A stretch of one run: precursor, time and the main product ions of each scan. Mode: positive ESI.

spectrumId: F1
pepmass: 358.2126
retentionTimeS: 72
M/Z	INTENSITY
105.0383	71
107.0540	68
109.0341	52
111.0498	48
119.0551	48
121.0347	51
121.0712	69
131.0593	75
133.0731	68
143.0588	71
145.0746	84
147.0542	69
149.0683	98
151.0485	55
151.0861	42
157.0754	100
159.0557	64
159.0920	82
161.0720	48
163.0496	42
175.0886	79
177.0671	45
181.0774	44
183.0939	42
187.0568	42
187.0900	67
199.0927	44
285.1371	57

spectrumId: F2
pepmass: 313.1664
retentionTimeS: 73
M/Z	INTENSITY
91.0211	57
93.0364	64
95.0513	56
105.0387	86
107.0545	54
119.0565	83
123.0509	73
131.0578	66
133.0730	76
135.0529	90
141.0642	62
143.0589	100
145.0748	88
147.0550	65
147.0899	55
149.0700	57
151.0502	54
155.0597	52
157.0763	93
159.0552	84
159.0914	70
161.0711	89
169.0640	99
171.0929	93
173.0737	67
175.0885	60
183.0940	53
185.1108	53

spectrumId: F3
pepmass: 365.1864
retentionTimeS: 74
M/Z	INTENSITY
93.0361	45
105.0374	64
107.0541	74
109.0333	66
119.0554	71
121.0352	60
121.0717	53
123.0514	42
131.0573	70
133.0731	72
135.0530	88
137.0690	43
143.0590	73
145.0748	77
147.0547	73
149.0704	70
151.0487	50
153.0655	48
157.0763	60
159.0555	44
159.0923	68
161.0712	100
163.0506	46
163.0877	47
171.0935	54
173.0725	60
175.0888	46
189.0706	42

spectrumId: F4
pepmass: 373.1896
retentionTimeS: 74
M/Z	INTENSITY
93.0357	7
105.0387	9
107.0540	7
119.0563	10
121.0703	8
131.0583	6
133.0739	7
143.0587	7
145.0747	10
147.0566	6
149.0770	6
157.0762	12
161.0719	7
163.0513	8
163.0953	10
166.0622	6
171.0923	6
173.0746	5
183.0944	6
189.0676	7
205.1111	10
315.1435	9
343.1396	8
345.1920	7
355.1802	7
371.1742	38
371.2614	47
373.1901	100

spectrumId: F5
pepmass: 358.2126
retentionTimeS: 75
M/Z	INTENSITY
105.0382	56
109.0353	43
119.0551	65
121.0723	44
131.0574	62
133.0720	66
135.0528	53
143.0601	69
145.0741	97
147.0907	52
149.0704	42
157.0762	73
159.0566	38
161.0729	100
163.0513	54
169.0765	56
171.0924	41
173.0710	41
175.0888	52
177.0283	35
177.0673	36
181.0765	34
183.0925	50
197.0778	34
229.1434	38
257.1359	45
267.1243	41
285.1360	44

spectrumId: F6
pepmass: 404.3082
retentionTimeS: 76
M/Z	INTENSITY
99.0109	1
107.0417	2
108.0487	1
119.0555	1
120.0506	1
133.0737	1
149.0701	1
161.0718	1
163.0499	1
174.1038	1
177.1288	11
178.1326	1
209.1142	1
251.1087	3
298.2029	4
299.2061	1
301.1650	1
316.2161	15
317.2193	3
358.2269	1
373.1542	1
386.2970	2
387.1686	1
389.1817	1
402.2090	1
402.2931	1
404.3086	100

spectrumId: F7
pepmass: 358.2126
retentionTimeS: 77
M/Z	INTENSITY
91.0200	54
93.0368	51
105.0367	57
107.0535	47
117.0390	62
119.0556	71
121.0344	42
131.0562	60
133.0726	100
143.0584	50
145.0751	87
147.0519	77
147.0898	55
149.0704	70
157.0759	56
161.0718	49
161.1086	45
163.0503	99
171.0916	67
173.0736	44
175.0536	58
175.0892	38
183.0932	60
185.0741	39
185.1108	50
211.1291	50
229.1053	41
356.2489	89

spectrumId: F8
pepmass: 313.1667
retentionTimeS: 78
M/Z	INTENSITY
93.0355	47
105.0378	82
107.0542	58
117.0388	43
119.0559	65
123.0508	58
131.0577	82
133.0728	73
135.0517	72
142.0521	44
143.0587	88
145.0750	85
147.0901	46
149.0706	56
151.0496	56
157.0766	100
159.0553	71
159.0931	71
161.0712	45
163.0505	52
169.0737	61
171.0935	55
173.0735	70
175.0881	47
183.0944	53
195.0952	45
197.1108	44
209.1122	42

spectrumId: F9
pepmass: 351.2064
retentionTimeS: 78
M/Z	INTENSITY
91.0204	39
93.0364	48
105.0382	80
107.0541	59
109.0339	45
119.0558	76
121.0715	50
123.0508	55
131.0571	74
133.0728	81
135.0527	91
143.0585	59
145.0748	100
147.0544	45
147.0907	67
149.0699	79
157.0755	80
159.0921	77
161.0716	77
163.0880	43
169.0775	45
171.0931	62
173.0726	70
175.0891	94
177.0688	46
185.1095	46
297.1724	62
315.1837	52

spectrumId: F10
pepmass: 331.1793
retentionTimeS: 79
M/Z	INTENSITY
93.0364	47
105.0381	89
107.0544	59
109.0336	50
117.0402	46
119.0562	69
123.0513	47
131.0573	84
133.0731	73
135.0528	87
143.0586	80
145.0750	84
147.0544	72
149.0699	75
157.0759	100
159.0557	71
159.0912	54
161.0717	81
163.0512	68
169.0771	56
171.0938	55
173.0731	59
175.0892	63
183.0943	50
185.0744	50
189.0688	65
199.0911	47
203.0858	46

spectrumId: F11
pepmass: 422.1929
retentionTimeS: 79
M/Z	INTENSITY
98.0635	25
105.0382	32
119.0564	36
131.0593	24
133.0732	40
145.0737	25
157.0760	45
160.0729	84
161.0722	28
171.0944	22
176.0840	22
189.1068	22
218.0300	29
232.0463	29
249.1297	24
256.0494	27
258.0650	38
268.0482	25
270.0652	100
271.0718	23
282.0647	34
284.0803	25
296.0827	31
361.1868	42
404.1851	36
419.1934	22
420.2273	32
422.1964	39

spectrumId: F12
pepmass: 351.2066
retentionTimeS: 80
M/Z	INTENSITY
93.0362	49
95.0520	49
105.0382	65
107.0540	67
119.0558	78
121.0717	51
123.0515	48
131.0578	72
133.0730	91
135.0529	75
143.0587	56
145.0751	100
147.0547	45
147.0907	72
149.0697	66
157.0762	74
159.0566	47
159.0922	65
161.0722	83
163.0875	41
169.0774	46
171.0941	59
173.0732	64
175.0892	67
177.0685	47
183.0943	42
297.1723	45
315.1836	51

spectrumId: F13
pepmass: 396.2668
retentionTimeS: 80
M/Z	INTENSITY
93.0369	18
105.0384	27
107.0544	24
109.0342	22
119.0563	24
121.0349	20
123.0510	30
131.0579	22
133.0750	35
135.0531	26
135.0883	20
143.0577	25
145.0767	21
147.0548	28
149.0716	44
157.0753	27
159.0568	23
161.0717	32
165.0661	19
171.0935	19
173.0735	28
175.0900	31
177.0679	18
183.0923	21
197.1106	25
209.0979	23
249.1314	18
396.2664	100

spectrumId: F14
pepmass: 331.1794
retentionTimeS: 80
M/Z	INTENSITY
105.0380	92
107.0544	92
109.0336	65
119.0557	83
121.0347	50
123.0522	48
129.0415	44
131.0576	81
133.0735	70
135.0533	81
143.0592	88
145.0755	100
147.0543	77
149.0699	56
157.0752	91
159.0554	52
159.0927	59
161.0713	98
163.0513	62
169.0765	57
171.0930	61
173.0723	45
175.0885	82
177.0683	43
181.0782	43
183.0949	52
187.0902	46
189.0693	44

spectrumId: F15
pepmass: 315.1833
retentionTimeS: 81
M/Z	INTENSITY
93.0364	62
105.0378	72
107.0542	70
109.0340	41
119.0560	77
121.0724	40
129.0412	40
131.0573	92
133.0732	89
135.0530	62
143.0595	91
145.0745	98
147.0548	41
147.0910	43
149.0710	41
157.0760	68
159.0562	46
159.0918	64
161.0723	63
163.0511	100
169.0769	62
171.0939	80
173.0737	56
175.0893	44
177.0677	70
183.0950	50
199.0920	41
211.1286	43

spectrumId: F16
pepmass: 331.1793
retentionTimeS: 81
M/Z	INTENSITY
91.0204	43
93.0365	57
105.0381	84
107.0540	82
109.0338	77
119.0555	96
123.0507	49
129.0409	48
131.0567	88
133.0735	84
135.0530	74
143.0581	82
145.0748	93
147.0543	70
149.0700	64
155.0599	51
157.0766	88
159.0554	61
159.0919	65
161.0717	100
163.0509	47
163.0869	44
169.0768	59
171.0930	50
173.0723	58
175.0883	51
183.0944	59
209.1124	45

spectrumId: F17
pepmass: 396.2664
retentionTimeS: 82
M/Z	INTENSITY
93.0369	11
105.0382	15
107.0541	14
109.0335	12
119.0559	13
123.0515	22
127.0470	12
133.0380	9
133.0736	16
135.0527	14
143.0585	15
145.0748	22
147.0530	10
149.0707	19
151.0496	12
153.0654	10
159.0540	13
159.0926	9
161.0724	12
163.0867	10
165.0658	12
167.0833	17
173.0713	11
209.0990	50
249.1317	20
267.1441	16
378.2545	10
396.2673	100

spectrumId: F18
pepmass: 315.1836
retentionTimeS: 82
M/Z	INTENSITY
91.0202	53
105.0382	93
107.0540	54
109.0340	50
119.0551	77
121.0712	38
123.0506	44
131.0576	76
133.0735	57
135.0526	59
141.0638	44
143.0584	58
145.0745	100
147.0547	50
147.0905	38
149.0699	56
151.0486	62
157.0756	94
159.0551	50
159.0924	50
161.0720	73
163.0513	47
169.0659	76
171.0932	44
173.0723	42
175.0886	51
183.0943	41
197.1117	37

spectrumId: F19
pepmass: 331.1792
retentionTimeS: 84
M/Z	INTENSITY
91.0204	44
93.0362	59
95.0159	43
105.0384	100
107.0538	74
109.0334	57
119.0554	95
121.0717	45
123.0518	60
131.0579	90
133.0738	84
135.0529	85
143.0583	68
145.0754	93
147.0542	85
149.0704	73
151.0494	50
156.0680	43
157.0759	96
159.0562	75
159.0920	59
161.0723	90
163.0512	43
169.0779	64
171.0938	59
173.0727	65
175.0883	83
195.0959	43

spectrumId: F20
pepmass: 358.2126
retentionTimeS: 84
M/Z	INTENSITY
91.0196	36
93.0367	45
105.0367	79
107.0526	33
109.0359	36
111.0494	33
119.0553	68
121.0717	36
131.0570	84
133.0748	56
135.0507	33
143.0606	52
145.0744	100
147.0550	77
147.0891	80
149.0699	36
155.0603	62
157.0760	74
159.0568	51
159.0923	48
169.0760	49
173.0726	50
177.0673	37
183.0944	32
225.1464	35
281.1709	33
299.1843	33
339.1829	34

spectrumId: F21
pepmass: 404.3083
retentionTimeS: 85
M/Z	INTENSITY
107.0423	1
120.0513	1
121.0591	1
177.1285	18
178.1329	3
316.2150	3
355.1430	1
358.2276	1
373.1534	6
374.1562	1
386.2968	2
387.1694	2
387.2999	1
402.2891	1
404.3087	100

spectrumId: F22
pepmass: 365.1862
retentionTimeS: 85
M/Z	INTENSITY
93.0356	70
105.0373	76
107.0535	70
109.0344	53
119.0559	85
121.0345	46
121.0715	62
123.0513	89
131.0572	60
133.0730	54
135.0535	85
139.0489	63
143.0581	48
145.0746	74
147.0536	77
149.0703	73
151.0492	61
153.0291	63
157.0762	74
159.0923	56
161.0724	70
165.0664	56
167.0461	77
171.0928	54
175.0524	100
177.0685	54
187.0890	55
215.0863	86

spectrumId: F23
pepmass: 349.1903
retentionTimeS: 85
M/Z	INTENSITY
93.0360	44
105.0379	89
107.0536	66
109.0333	50
119.0560	84
121.0349	44
123.0510	46
131.0573	72
133.0735	82
135.0529	77
143.0582	70
145.0747	100
147.0544	65
149.0697	56
157.0758	51
159.0545	49
159.0914	56
161.0719	85
163.0508	54
169.0777	51
171.0937	49
173.0729	57
173.1092	40
175.0884	69
177.0680	49
183.0942	44
187.0887	43
199.0922	42

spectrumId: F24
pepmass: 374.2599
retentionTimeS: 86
M/Z	INTENSITY
93.0354	46
95.0526	78
105.0395	64
107.0552	46
109.0347	52
119.0557	72
126.0990	50
133.0739	100
135.0538	54
138.0996	53
145.0753	57
147.0553	52
147.0922	44
157.0777	75
159.0901	55
161.0711	62
163.0517	46
171.0932	43
175.0877	45
177.0673	47
199.0927	41
247.1140	55
289.1252	59
355.1798	57
358.2661	92
372.1776	81
372.2639	95
374.2586	87

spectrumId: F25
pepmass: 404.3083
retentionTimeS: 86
M/Z	INTENSITY
107.0411	1
121.0595	1
177.1283	20
178.1330	3
271.0793	1
298.2053	1
316.2171	3
317.2196	1
373.1528	3
374.1564	1
386.2966	2
387.1699	1
387.3039	1
402.2910	1
404.3086	100

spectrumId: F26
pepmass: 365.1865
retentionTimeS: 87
M/Z	INTENSITY
93.0366	48
105.0380	89
107.0541	88
109.0329	71
119.0557	85
123.0511	60
131.0572	76
133.0735	100
135.0530	83
137.0683	49
139.0487	51
145.0742	77
147.0545	58
147.0902	60
149.0705	75
151.0491	45
153.0647	42
157.0764	75
159.0553	51
159.0922	62
161.0712	83
163.0506	58
171.0932	54
173.0713	58
175.0515	60
175.0879	58
177.0683	54
187.0881	52

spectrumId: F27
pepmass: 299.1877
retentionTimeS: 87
M/Z	INTENSITY
91.0196	37
93.0366	39
105.0375	100
107.0538	42
109.0338	42
119.0555	76
121.0722	35
131.0571	65
133.0735	66
143.0575	69
145.0748	74
147.0537	36
149.0705	40
155.0610	56
157.0756	80
159.0546	41
159.0926	58
161.0709	43
169.0770	60
171.0939	59
173.0726	40
175.0891	50
181.0777	45
183.0949	66
185.1109	34
195.0958	40
197.1115	40
299.1859	53

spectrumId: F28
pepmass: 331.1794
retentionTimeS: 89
M/Z	INTENSITY
91.0202	41
93.0365	52
105.0382	100
107.0542	52
109.0331	56
119.0556	85
131.0573	64
133.0734	78
135.0526	77
143.0581	63
145.0748	69
147.0542	77
147.0903	46
149.0706	73
157.0766	88
159.0557	49
159.0918	51
161.0715	67
163.0512	64
169.0773	63
171.0933	42
173.0733	54
175.0525	39
175.0885	65
177.0688	41
183.0940	41
187.0900	53
209.1113	39

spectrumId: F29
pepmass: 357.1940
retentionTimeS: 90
M/Z	INTENSITY
91.0198	3
95.0533	5
105.0363	7
107.0535	5
109.0322	3
119.0548	3
121.0374	4
121.0719	3
123.0505	3
129.0432	3
131.0579	4
133.0750	6
143.0594	4
145.0407	2
145.0745	5
147.0551	4
149.0706	3
157.0776	3
159.0561	4
159.0938	3
183.0970	3
185.1095	4
191.0847	3
197.1134	3
300.1560	6
316.2130	3
355.1790	6
357.1936	100

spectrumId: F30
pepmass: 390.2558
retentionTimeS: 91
M/Z	INTENSITY
93.0365	15
105.0386	26
107.0546	19
119.0555	30
121.0714	18
131.0574	19
133.0735	33
135.0525	20
143.0580	22
145.0746	35
147.0538	18
147.0900	17
149.0708	18
157.0767	35
159.0916	20
161.0715	23
163.0509	34
171.0935	24
173.0735	16
175.0526	29
177.0683	78
185.0750	15
185.1115	18
187.0902	16
189.0692	18
213.1085	26
217.1018	15
390.2555	100

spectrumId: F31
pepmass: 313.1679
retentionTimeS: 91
M/Z	INTENSITY
93.0359	68
105.0384	78
107.0538	58
119.0563	82
131.0577	62
133.0736	89
135.0523	52
142.0499	43
143.0580	51
145.0742	91
147.0545	67
149.0698	54
151.0491	39
151.0867	39
155.0619	40
157.0761	100
159.0556	61
159.0924	54
161.0722	74
163.0508	73
169.0779	65
171.0931	53
173.0734	48
183.0955	69
185.1093	42
187.0900	39
197.1113	57
213.1090	44

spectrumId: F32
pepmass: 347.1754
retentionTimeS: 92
M/Z	INTENSITY
93.0367	57
105.0379	82
107.0545	74
109.0331	59
119.0554	93
123.0510	59
131.0575	74
133.0732	81
135.0523	81
143.0584	59
145.0744	95
147.0537	70
149.0698	77
155.0607	61
157.0754	87
159.0559	57
159.0916	68
161.0720	78
163.0515	100
169.0773	72
171.0936	66
173.0729	60
175.0892	54
177.0692	92
183.0951	55
187.0897	51
189.0699	51
197.1114	63

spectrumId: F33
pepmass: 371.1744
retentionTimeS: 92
M/Z	INTENSITY
84.9926	6
93.0355	4
105.0389	6
107.0520	6
109.0340	5
109.0712	5
119.0561	6
121.0328	4
123.0503	6
131.0562	8
133.0380	4
133.0726	8
135.0520	5
137.0677	5
143.0570	5
145.0751	10
147.0903	4
149.0707	9
151.0868	6
157.0766	7
159.0912	5
161.0713	7
169.0716	5
171.0929	5
175.0889	9
203.0492	6
355.1777	9
371.1734	100

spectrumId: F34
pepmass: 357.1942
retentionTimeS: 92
M/Z	INTENSITY
79.0179	6
95.0526	4
105.0381	9
107.0531	7
117.0409	4
119.0554	10
133.0715	6
135.0514	4
142.0508	4
145.0734	9
147.0531	6
148.0858	4
149.0678	5
151.0534	5
151.0849	6
155.0625	4
157.0737	7
159.0917	8
161.0738	4
169.0771	5
171.0930	4
175.0877	4
183.0938	4
225.1454	4
241.1406	4
316.2128	4
355.1801	7
357.1927	100

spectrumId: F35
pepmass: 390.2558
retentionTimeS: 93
M/Z	INTENSITY
93.0367	12
105.0375	22
107.0540	17
119.0557	22
121.0714	19
131.0579	16
133.0735	20
135.0529	12
143.0592	18
145.0746	26
147.0537	14
149.0704	13
157.0761	30
159.0929	18
161.0720	19
163.0512	29
163.0877	12
171.0930	18
173.0732	15
175.0520	23
175.0890	13
177.0682	55
185.1104	16
189.0689	15
191.0849	12
203.0865	13
213.1082	18
390.2555	100

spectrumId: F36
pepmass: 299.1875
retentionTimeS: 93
M/Z	INTENSITY
91.0200	40
93.0354	39
105.0374	100
107.0537	48
119.0560	83
131.0567	66
133.0752	50
135.0530	43
143.0583	68
145.0748	100
147.0559	37
147.0901	39
155.0601	38
157.0763	60
159.0566	45
159.0909	77
161.0706	37
169.0775	60
171.0939	75
173.1097	51
175.0884	52
183.0939	67
185.1098	41
195.0961	37
197.1116	49
213.1058	38
223.1295	54
241.1409	49

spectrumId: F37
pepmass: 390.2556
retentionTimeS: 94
M/Z	INTENSITY
93.0363	19
105.0382	23
107.0542	20
119.0561	27
121.0725	18
131.0575	21
133.0728	22
135.0531	18
143.0578	16
145.0744	39
147.0546	22
147.0899	19
149.0719	16
157.0764	30
159.0559	17
159.0925	24
161.0715	25
163.0511	36
169.0782	16
171.0934	19
173.0732	22
175.0522	25
175.0880	19
177.0676	67
185.1105	15
189.0686	19
197.1111	15
390.2561	100

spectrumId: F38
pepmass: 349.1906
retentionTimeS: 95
M/Z	INTENSITY
93.0355	71
95.0521	47
105.0383	80
107.0539	70
109.0335	52
119.0556	78
121.0718	67
123.0506	53
131.0573	78
133.0733	92
135.0529	74
143.0591	72
145.0747	100
147.0546	80
147.0909	49
149.0697	91
155.0609	46
157.0763	59
159.0560	52
159.0929	71
161.0714	84
169.0772	54
171.0940	52
173.0736	74
175.0894	70
177.0685	62
183.0932	54
187.0908	46

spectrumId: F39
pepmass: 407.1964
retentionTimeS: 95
M/Z	INTENSITY
114.0614	4
135.0534	4
161.0706	3
177.1270	4
355.1409	4
357.1570	9
373.1534	38
374.1586	6
375.1681	32
376.1729	6
387.1695	9
389.1842	32
390.1858	6
404.3090	18
405.1811	100
405.3130	7
407.1961	48

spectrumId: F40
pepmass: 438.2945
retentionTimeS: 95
M/Z	INTENSITY
88.0769	1
105.0381	9
106.0425	1
107.0526	1
120.0513	3
133.0732	1
211.1166	11
212.1211	2
316.2159	1
420.2845	2
421.2825	1
422.1945	1
436.2964	1
438.2945	100

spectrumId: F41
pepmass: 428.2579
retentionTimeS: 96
M/Z	INTENSITY
88.0776	16
107.0545	14
109.0340	11
123.0510	17
135.0536	11
137.0686	14
139.0478	11
149.0689	13
151.0481	14
153.0299	12
153.0673	10
165.0677	16
167.0459	28
175.0524	30
183.0796	34
187.0899	16
197.0756	11
205.1028	15
215.0869	42
233.0997	100
234.1038	19
251.1111	33
265.1296	23
275.1135	18
285.1714	10
315.1468	26
333.1599	21
365.1874	25

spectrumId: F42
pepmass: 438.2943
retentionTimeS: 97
M/Z	INTENSITY
105.0381	7
106.0413	1
120.0511	2
211.1161	11
212.1209	2
218.0291	1
232.0471	1
270.0640	2
279.1600	1
284.0818	1
316.2158	1
404.1812	1
420.2828	2
421.2843	1
422.1936	1
438.2945	100

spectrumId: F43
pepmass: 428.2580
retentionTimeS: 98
M/Z	INTENSITY
88.0778	28
105.0372	15
107.0541	14
109.0332	14
123.0513	16
128.1138	23
135.0538	13
149.0707	14
151.0482	16
153.0648	11
165.0660	20
167.0466	39
167.1188	14
175.0526	34
183.0804	32
187.0877	13
195.1163	31
205.1030	17
215.0878	45
233.0993	100
234.1025	25
251.1113	26
257.0970	13
265.1278	27
275.1130	13
315.1472	23
333.1605	14
365.1869	23

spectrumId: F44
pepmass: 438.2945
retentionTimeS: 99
M/Z	INTENSITY
105.0380	7
106.0424	1
107.0547	1
120.0510	3
133.0744	1
211.1164	12
212.1203	3
218.0296	1
230.0296	1
232.0465	1
242.0672	1
256.0481	1
258.0635	1
268.0489	1
270.0645	3
272.0797	1
279.1604	1
282.0653	1
284.0807	1
296.0820	1
297.1700	1
316.2165	1
404.1811	2
420.2824	2
421.2867	1
422.1940	3
423.1969	1
438.2945	100

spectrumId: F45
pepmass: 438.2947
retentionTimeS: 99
M/Z	INTENSITY
88.0772	1
105.0380	8
120.0510	3
157.0776	1
211.1163	11
212.1207	2
218.0297	1
230.0303	1
232.0468	1
242.0681	1
256.0498	1
258.0639	1
268.0486	1
270.0648	2
271.0688	1
272.0802	1
279.1600	1
282.0645	1
284.0814	1
296.0826	1
297.1724	1
298.0963	1
316.2168	1
404.1815	2
420.2821	2
421.2887	1
422.1937	2
438.2946	100

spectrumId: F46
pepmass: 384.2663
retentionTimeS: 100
M/Z	INTENSITY
95.0520	42
105.0383	52
107.0545	44
109.0340	59
119.0561	39
121.0726	38
125.0309	51
128.1138	61
131.0573	47
133.0733	43
135.0542	47
137.0688	39
139.0471	48
145.0744	55
153.0664	100
157.0746	51
159.0912	52
161.0712	40
167.0827	42
171.0927	42
175.0890	38
177.0670	38
191.0850	42
245.1368	69
261.1701	66
285.1712	87
303.1835	56
305.1972	51

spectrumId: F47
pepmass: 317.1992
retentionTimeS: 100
M/Z	INTENSITY
93.0365	42
105.0380	84
107.0538	74
109.0341	46
119.0559	100
131.0574	73
133.0728	79
135.0525	60
143.0589	63
145.0746	94
147.0542	55
147.0906	61
149.0700	71
157.0758	84
159.0558	43
159.0923	66
161.0719	71
163.0870	34
169.0780	49
171.0933	65
173.0731	44
173.1096	40
175.0892	94
177.0688	34
183.0942	57
185.1103	37
189.1056	47
197.1109	46

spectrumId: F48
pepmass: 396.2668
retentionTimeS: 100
M/Z	INTENSITY
91.0203	48
93.0366	83
105.0380	73
107.0546	47
109.0331	53
119.0558	59
121.0355	44
121.0714	64
123.0510	43
131.0565	46
133.0739	100
135.0527	79
137.0688	44
145.0750	91
147.0546	69
147.0899	79
149.0704	87
157.0762	59
159.0551	56
159.0909	63
161.0718	76
169.0765	47
173.0725	53
175.0878	43
177.0684	49
189.1053	48
355.1784	47
396.2661	47

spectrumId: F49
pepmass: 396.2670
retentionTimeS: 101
M/Z	INTENSITY
93.0353	83
99.0109	49
105.0383	78
107.0528	66
109.0329	61
119.0555	71
121.0359	50
121.0722	80
123.0520	48
131.0569	90
133.0737	100
135.0531	88
143.0588	71
145.0751	76
147.0535	57
147.0904	67
149.0694	90
151.0494	49
157.0765	54
159.0559	64
159.0916	48
161.0704	76
163.0509	45
169.0771	62
173.0728	59
175.0891	63
177.0690	46
189.1059	50

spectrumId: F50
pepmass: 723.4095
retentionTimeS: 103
M/Z	INTENSITY
357.1936	12
358.1977	3
361.1891	4
371.1737	9
373.1897	100
374.1932	23
375.2011	8
387.1705	6
389.1851	10
391.1993	4

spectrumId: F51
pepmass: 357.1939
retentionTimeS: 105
M/Z	INTENSITY
91.0202	5
93.0363	9
95.0157	6
105.0378	11
109.0332	7
119.0561	8
121.0351	6
121.0712	6
123.0510	7
133.0734	9
143.0588	5
145.0739	11
147.0534	6
149.0695	16
156.0689	5
157.0762	9
159.0565	6
159.0929	5
161.0728	14
163.0849	5
169.0760	5
171.0926	6
175.0876	12
187.0886	6
197.1118	6
317.2029	7
355.1777	7
357.1937	100

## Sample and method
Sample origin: Sarcophyton trocheliophorum
MS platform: maXis
Preparation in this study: Dried coral extracted with dichloromethane-methanol (1:1); reverse phase C18 LC, ESI positive, maXis QTOF; technical replicates and duplicate injections; internal standard added.
Study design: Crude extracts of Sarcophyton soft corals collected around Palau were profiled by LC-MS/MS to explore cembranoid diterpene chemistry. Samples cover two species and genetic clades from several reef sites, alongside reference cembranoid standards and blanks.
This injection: latitude and longitude as deposited: 7.31 N, 134.52 E; material: soft coral crude extract; extract: dichloromethane-methanol (1:1); setting: KB Channel; method: C18 reverse phase, ESI positive, maXis
Data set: Sarcophyton coral samples from Palau
Tags: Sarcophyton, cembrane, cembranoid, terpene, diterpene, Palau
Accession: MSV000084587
